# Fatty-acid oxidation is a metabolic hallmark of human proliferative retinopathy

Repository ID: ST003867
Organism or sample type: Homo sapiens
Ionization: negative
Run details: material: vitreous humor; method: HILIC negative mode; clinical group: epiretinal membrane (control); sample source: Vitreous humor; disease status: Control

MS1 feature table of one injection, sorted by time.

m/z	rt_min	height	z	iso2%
115.004	12.40	1.5e5	-	-
76.970	12.41	1.7e6	-	-
95.980	12.41	4.7e5	-	-
172.952	12.41	3.7e5	-	-
76.970	12.43	1.6e6	-	-
89.024	12.44	1.1e6	-	-
550.768	12.49	2.0e5	-	-
76.970	12.49	1.7e6	-	-
155.947	12.49	7.8e5	-	-
132.996	12.49	1.8e5	-	-
212.085	12.50	1.7e5	-	-
89.024	12.51	1.0e6	-	-
212.065	12.51	1.7e5	-	-
212.084	12.52	1.7e5	-	-
232.936	12.52	1.3e5	-	-
76.970	12.52	1.6e6	-	-
155.947	12.54	8.5e5	-	-
165.553	12.54	1.5e5	-	-
76.970	12.58	1.7e6	-	-
187.548	12.58	3.3e5	-	-
116.929	12.58	3.3e5	-	-
89.024	12.59	1.0e6	-	-
155.947	12.59	7.9e5	-	-
165.051	12.59	7.3e5	-	-
352.858	12.59	5.6e5	-	-
295.888	12.59	1.5e5	-	-
164.012	12.59	1.5e5	-	-
156.944	12.59	5.2e5	-	-
209.543	12.59	4.5e5	-	-
76.970	12.60	1.4e6	-	-
155.947	12.60	6.8e5	-	-
165.553	12.60	1.7e5	-	-
95.980	12.61	4.8e5	-	-
187.046	12.61	1.2e6	1	-
258.724	12.63	1.5e5	-	-
76.970	12.63	1.6e6	-	-
172.952	12.65	4.4e5	-	-
136.991	12.65	4.4e5	-	-
209.041	12.66	1.5e6	-	-
155.947	12.66	7.5e5	-	-
89.024	12.66	1.0e6	-	-
172.950	12.69	4.2e5	-	-
89.024	12.70	1.0e6	-	-
95.980	12.70	4.6e5	-	-
76.970	12.71	1.5e6	-	-
89.024	12.73	9.7e5	-	-
75.009	12.74	1.5e5	-	-
155.947	12.74	8.0e5	-	-
76.970	12.75	1.6e6	-	-
136.991	12.77	3.7e5	-	-
95.980	12.77	4.5e5	-	-
391.909	12.77	1.7e5	-	-
244.036	12.78	1.5e5	-	-
120.022	12.79	4.5e5	-	-
76.970	12.79	1.6e6	-	-
172.950	12.79	4.2e5	-	-
95.980	12.81	4.5e5	-	-
76.970	12.82	1.5e6	-	-
155.947	12.82	7.6e5	-	-
366.559	12.82	1.4e5	-	-
89.024	12.83	1.0e6	-	-
116.929	12.83	2.9e5	-	-
127.001	12.85	1.8e5	-	-
172.951	12.85	4.2e5	-	-
212.065	12.85	1.5e5	-	-
212.085	12.87	1.6e5	-	-
95.980	12.88	5.8e5	-	-
116.929	12.88	3.0e5	-	-
132.996	12.88	1.8e5	-	-
76.970	12.88	1.6e6	-	-
142.518	12.88	8.0e5	-	-
250.361	12.88	2.1e5	-	-
76.970	12.90	1.6e6	-	-
172.950	12.90	4.3e5	-	-
136.991	12.92	3.9e5	-	-
244.357	12.92	1.9e5	-	-
212.065	12.93	1.6e5	-	-
121.029	12.93	1.8e5	-	-
172.951	12.94	4.1e5	-	-
117.019	12.94	1.9e5	-	-
95.980	12.95	4.9e5	-	-
89.024	12.96	1.1e6	-	-
241.051	12.96	1.3e5	-	-
331.036	12.97	2.1e5	-	-
212.085	12.97	1.5e5	-	-
172.952	12.97	3.4e5	-	-
121.025	12.98	2.5e5	-	-
330.034	12.98	1.2e6	-	-
155.947	12.98	7.1e5	-	-
165.014	12.98	3.2e5	-	-
121.029	13.00	2.6e5	-	-
120.026	13.00	1.6e5	-	-
136.991	13.02	4.1e5	-	-
285.040	13.02	1.7e5	-	-
121.029	13.02	2.0e5	-	-
121.024	13.03	1.5e5	-	-
75.009	13.04	2.9e5	-	-
103.004	13.04	1.6e5	-	-
133.014	13.04	1.4e5	-	-
120.027	13.04	1.4e5	-	-
172.950	13.05	4.1e5	-	-
212.065	13.05	1.6e5	-	-
76.970	13.06	1.6e6	-	-
76.970	13.09	1.5e6	-	-
155.947	13.09	7.4e5	-	-
89.024	13.10	9.8e5	1	-
172.950	13.10	4.0e5	-	-
75.009	13.11	1.9e5	-	-
120.523	13.13	5.9e5	-	-
76.970	13.14	1.5e6	-	-
155.947	13.14	7.2e5	-	-
76.970	13.16	1.5e6	-	-
95.980	13.17	4.7e5	-	-
155.947	13.20	7.4e5	-	-
76.970	13.21	1.5e6	-	-
172.952	13.24	3.6e5	-	-
89.024	13.25	1.0e6	-	-
76.970	13.26	1.5e6	-	-
89.024	13.28	1.0e6	-	-
120.022	13.31	9.8e5	-	-
120.022	13.36	9.9e5	-	-
95.980	13.37	4.1e5	-	-
89.024	13.37	1.1e6	-	-
136.991	13.37	4.0e5	-	-
172.952	13.37	3.1e5	-	-
116.929	13.38	3.1e5	-	-
376.046	13.38	2.1e5	-	-
120.022	13.41	7.3e5	-	-
89.024	13.42	1.0e6	-	-
156.944	13.42	4.6e5	-	-
172.950	13.43	4.3e5	-	-
136.991	13.43	4.2e5	-	-
120.022	13.44	8.1e5	-	-
155.947	13.45	7.4e5	-	-
212.085	13.45	1.6e5	-	-
76.970	13.47	1.6e6	-	-
89.024	13.47	1.1e6	-	-
95.980	13.47	5.0e5	-	-
172.950	13.47	4.1e5	-	-
142.017	13.48	4.6e5	-	-
89.024	13.52	1.0e6	-	-
117.019	13.52	2.4e5	-	-
172.952	13.54	3.8e5	-	-
155.947	13.57	7.4e5	-	-
172.950	13.57	4.2e5	-	-
155.947	13.59	6.7e5	-	-
89.024	13.59	1.0e6	1	-
120.022	13.59	6.2e5	-	-
76.970	13.60	1.3e6	-	-
76.970	13.61	1.6e6	-	-
313.931	13.62	4.5e5	-	-
244.357	13.62	2.1e5	-	-
89.024	13.63	9.7e5	-	-
172.950	13.63	3.9e5	-	-
172.950	13.68	4.4e5	-	-
250.361	13.68	2.1e5	3	-
155.947	13.69	7.5e5	-	-
212.065	13.69	1.6e5	-	-
364.563	13.69	1.5e5	-	-
172.951	13.71	4.2e5	-	-
89.024	13.71	1.1e6	-	-
89.024	13.73	9.9e5	-	-
95.980	13.73	4.8e5	-	-
120.022	13.73	4.7e5	-	-
76.970	13.74	1.7e6	-	-
366.058	13.75	8.7e5	-	-
88.988	13.76	1.3e5	-	-
89.024	13.76	1.0e6	-	-
76.970	13.77	1.6e6	-	-
120.022	13.77	4.0e5	-	-
155.947	13.78	8.0e5	-	-
172.951	13.79	4.6e5	-	-
115.004	13.79	1.6e5	-	-
250.361	13.80	1.6e5	-	-
89.024	13.81	1.2e6	-	-
172.950	13.82	4.8e5	-	-
214.376	13.82	3.3e5	-	-
366.559	13.82	2.1e5	-	-
185.049	13.82	1.5e5	-	-
411.588	13.82	1.4e5	-	-
165.051	13.83	3.2e5	2	-
214.042	13.83	1.0e6	-	-
229.039	13.83	4.7e5	-	-
95.980	13.84	5.7e5	-	-
244.061	13.84	1.4e5	-	-
228.705	13.85	1.7e6	-	-
136.991	13.86	4.9e5	-	-
311.020	13.86	2.8e5	1	-
156.945	13.87	5.7e5	-	-
244.037	13.87	2.7e5	-	-
199.378	13.88	8.2e5	-	-
89.024	13.89	1.1e6	-	-
243.702	13.89	9.7e5	-	-
229.063	13.89	1.9e5	-	-
175.962	13.89	1.3e5	-	-
184.381	13.90	1.2e6	-	-
155.947	13.91	9.7e5	-	-
273.387	13.91	6.7e5	3	-
267.030	13.91	3.1e5	-	-
258.724	13.91	3.5e5	3	-
